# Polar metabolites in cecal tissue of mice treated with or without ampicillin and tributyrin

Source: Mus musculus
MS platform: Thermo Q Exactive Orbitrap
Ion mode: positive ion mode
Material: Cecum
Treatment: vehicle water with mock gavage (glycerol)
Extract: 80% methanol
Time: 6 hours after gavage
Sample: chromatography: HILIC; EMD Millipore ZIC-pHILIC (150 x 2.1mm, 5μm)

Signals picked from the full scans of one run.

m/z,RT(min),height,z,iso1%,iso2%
232.040,16.55,6.9e4,-,-,-
335.074,16.55,6.9e4,-,-,-
126.091,16.58,4.0e5,-,-,-
277.095,16.58,9.1e4,-,-,-
97.028,16.58,8.1e4,-,-,-
304.161,16.58,5.8e4,-,-,-
253.008,16.58,5.4e4,-,-,-
213.016,16.58,4.3e4,-,-,-
144.927,16.58,4.2e4,-,-,-
143.118,16.61,5.3e5,1,8,-
346.040,16.61,8.4e4,-,-,-
78.956,16.61,4.6e4,-,-,-
465.079,16.62,6.8e4,1,15,4
276.155,16.64,1.7e5,-,-,-
213.639,16.64,4.9e4,-,-,-
362.015,16.64,4.0e4,-,-,-
487.244,16.65,4.1e4,1,18,-
324.059,16.68,3.5e5,1,11,-
277.151,16.68,1.0e5,-,-,-
223.075,16.68,4.4e4,-,-,-
389.132,16.68,4.1e4,-,-,-
127.095,16.68,3.7e4,-,-,-
243.026,16.71,4.9e4,-,-,-
535.148,16.71,7.2e4,1,18,-
588.087,16.71,6.8e4,1,16,4
303.155,16.74,6.0e4,-,-,-
88.050,16.74,5.2e4,-,-,-
447.068,16.75,3.5e5,1,13,3
559.158,16.75,9.5e4,1,20,5
469.050,16.75,4.9e4,-,-,-
283.019,16.77,4.4e4,-,-,-
482.171,16.78,1.1e5,1,26,-
243.158,16.81,7.6e4,-,-,-
152.071,16.81,7.2e4,-,-,-
149.117,16.81,4.6e4,-,-,-
400.244,16.81,3.7e4,-,-,-
437.134,16.84,6.1e4,1,18,9
139.050,16.84,6.0e4,-,-,-
180.087,16.84,3.7e4,-,-,-
130.086,16.90,2.5e5,-,-,-
142.948,16.90,1.8e5,-,-,-
190.163,16.90,1.4e5,-,-,-
155.118,16.90,4.1e4,-,-,-
689.211,16.91,1.8e5,1,29,10
684.256,16.91,1.5e5,1,26,8
705.185,16.91,7.5e4,1,28,13
562.155,16.91,4.3e4,1,21,-
309.166,16.93,3.6e5,1,13,-
106.086,16.93,2.6e5,-,-,-
194.118,16.93,2.0e5,-,-,-
241.155,16.93,1.2e5,-,-,-
227.100,16.93,9.1e4,-,-,-
142.086,16.93,6.5e4,-,-,-
243.074,16.93,5.2e4,-,-,-
143.154,16.93,4.9e4,-,-,-
295.150,16.93,4.7e4,-,-,-
154.086,16.93,4.3e4,-,-,-
165.112,16.93,4.2e4,-,-,-
261.037,16.93,3.7e4,-,-,-
194.967,16.97,4.7e4,-,-,-
178.993,16.97,4.6e4,-,-,-
262.907,16.97,4.0e4,-,-,-
105.074,17.00,3.2e5,-,-,-
329.098,17.03,5.9e4,-,-,-
313.030,17.03,3.7e4,-,-,-
298.187,17.06,5.1e4,-,-,-
233.124,17.06,4.8e4,-,-,-
202.647,17.09,5.1e4,-,-,-
649.022,17.10,7.1e4,1,16,-
529.987,17.13,4.2e5,1,13,-
545.959,17.13,2.3e5,1,11,8
551.970,17.13,6.8e4,1,12,-
567.941,17.13,6.6e4,-,-,-
725.926,17.13,4.7e4,1,25,22
567.970,17.13,4.4e4,1,16,-
309.095,17.16,7.3e4,-,-,-
191.066,17.16,6.5e4,-,-,-
145.097,17.16,4.0e4,-,-,-
627.948,17.16,6.8e4,1,24,14
570.999,17.16,5.1e4,1,27,17
292.133,17.19,4.7e4,-,-,-
291.130,17.25,3.9e5,-,-,-
158.081,17.25,6.5e4,-,-,-
117.066,17.25,6.3e4,-,-,-
310.087,17.25,4.2e4,-,-,-
284.197,17.25,4.2e4,-,-,-
584.089,17.26,4.3e5,1,18,5
567.062,17.26,5.7e4,1,16,-
422.036,17.29,2.0e5,1,8,-
122.081,17.29,2.0e5,-,-,-
405.009,17.29,1.9e5,1,9,-
262.139,17.29,1.3e5,-,-,-
290.146,17.29,1.1e5,-,-,-
113.034,17.29,6.8e4,-,-,-
213.094,17.29,5.9e4,-,-,-
304.161,17.29,5.6e4,-,-,-
160.097,17.29,4.8e4,-,-,-
589.045,17.29,2.6e5,1,19,5
605.018,17.29,1.5e5,1,16,10
627.000,17.29,7.6e4,1,18,9
611.027,17.29,7.5e4,1,18,6
442.965,17.29,5.5e4,1,14,8
439.156,17.29,4.7e4,1,19,-
470.144,17.29,4.1e4,1,20,-
809.011,17.29,3.8e4,1,23,-
296.098,17.32,1.4e5,-,-,-
240.142,17.32,1.1e5,-,-,-
289.114,17.32,3.8e4,-,-,-
97.040,17.32,3.6e4,-,-,-
871.060,17.32,4.4e4,1,30,-
727.123,17.36,5.2e4,1,24,-
152.057,17.38,1.1e5,-,-,-
402.021,17.38,5.9e4,-,-,-
366.097,17.38,4.6e4,-,-,-
710.508,17.39,6.6e4,-,-,-
827.755,17.39,3.8e4,-,-,-
191.103,17.42,3.2e5,1,7,-
188.116,17.42,1.7e5,2,17,-
386.047,17.42,9.5e4,-,-,-
375.224,17.42,4.8e4,-,-,-
215.094,17.42,4.0e4,-,-,-
105.068,17.42,3.6e4,-,-,-
709.935,17.42,2.7e5,1,5,-
710.221,17.42,1.7e5,-,-,-
621.319,17.42,8.1e4,-,-,-
327.596,17.45,4.4e4,-,-,-
216.159,17.45,4.0e4,-,-,-
328.187,17.45,3.6e4,-,-,-
710.078,17.45,2.4e5,-,-,-
710.364,17.45,1.2e5,-,-,-
709.649,17.45,7.6e4,1,39,-
146.980,17.48,2.0e5,-,-,-
277.199,17.48,1.1e5,-,-,-
226.180,17.48,8.6e4,-,-,-
256.166,17.48,7.4e4,-,-,-
229.059,17.48,4.1e4,-,-,-
828.089,17.49,1.2e5,3,76,-
827.922,17.49,8.7e4,3,126,-
621.570,17.49,6.1e4,-,-,-
122.081,17.51,1.8e5,-,-,-
372.545,17.51,9.5e4,-,-,-
316.033,17.51,7.9e4,-,-,-
101.107,17.51,7.8e4,-,-,-
172.097,17.51,7.1e4,-,-,-
87.092,17.51,5.0e4,-,-,-
338.015,17.51,4.3e4,-,-,-
342.202,17.51,4.3e4,-,-,-
213.085,17.51,3.9e4,-,-,-
744.083,17.52,3.4e5,1,26,-
709.792,17.52,1.8e5,-,-,-
621.444,17.52,7.6e4,-,-,-
621.194,17.52,6.6e4,-,-,-
244.191,17.55,1.3e5,-,-,-
177.051,17.55,1.0e5,-,-,-
333.060,17.55,4.7e4,-,-,-
334.124,17.55,4.6e4,-,-,-
319.114,17.55,4.2e4,-,-,-
243.026,17.55,4.2e4,-,-,-
151.035,17.58,3.4e5,-,-,-
414.162,17.58,2.9e5,1,18,-
86.096,17.58,2.0e5,-,-,-
134.045,17.58,1.3e5,-,-,-
199.033,17.58,4.7e4,-,-,-
225.016,17.58,4.3e4,-,-,-
375.115,17.58,4.2e4,-,-,-
135.101,17.61,3.0e5,-,-,-
142.948,17.61,2.0e5,-,-,-
123.594,17.61,1.3e5,-,-,-
283.019,17.61,9.8e4,-,-,-
278.064,17.61,7.2e4,-,-,-
129.102,17.61,3.6e4,-,-,-
215.006,17.61,3.5e4,-,-,-
261.037,17.64,1.4e5,-,-,-
298.993,17.64,4.6e4,-,-,-
198.112,17.64,4.1e4,-,-,-
139.098,17.67,2.2e5,-,-,-
337.172,17.67,8.4e4,-,-,-
261.121,17.67,4.9e4,-,-,-
243.074,17.67,4.3e4,-,-,-
262.907,17.67,3.6e4,-,-,-
189.135,17.71,2.5e5,-,-,-
142.948,17.71,2.1e5,-,-,-
72.985,17.71,1.6e5,-,-,-
89.071,17.71,1.2e5,-,-,-
338.342,17.71,8.5e4,-,-,-
203.007,17.71,6.6e4,-,-,-
319.150,17.71,5.2e4,-,-,-
128.953,17.71,4.6e4,-,-,-
101.060,17.71,4.2e4,-,-,-
315.059,17.74,8.7e4,-,-,-
218.984,17.74,4.1e4,-,-,-
462.195,17.75,4.1e4,1,16,-
299.085,17.77,6.5e4,-,-,-
146.980,17.80,1.9e5,-,-,-
187.000,17.80,7.1e4,-,-,-
404.025,17.80,3.7e4,-,-,-
492.194,17.81,1.5e5,-,-,-
167.013,17.84,2.0e5,-,-,-
310.169,17.84,1.2e5,-,-,-
125.986,17.84,6.5e4,-,-,-
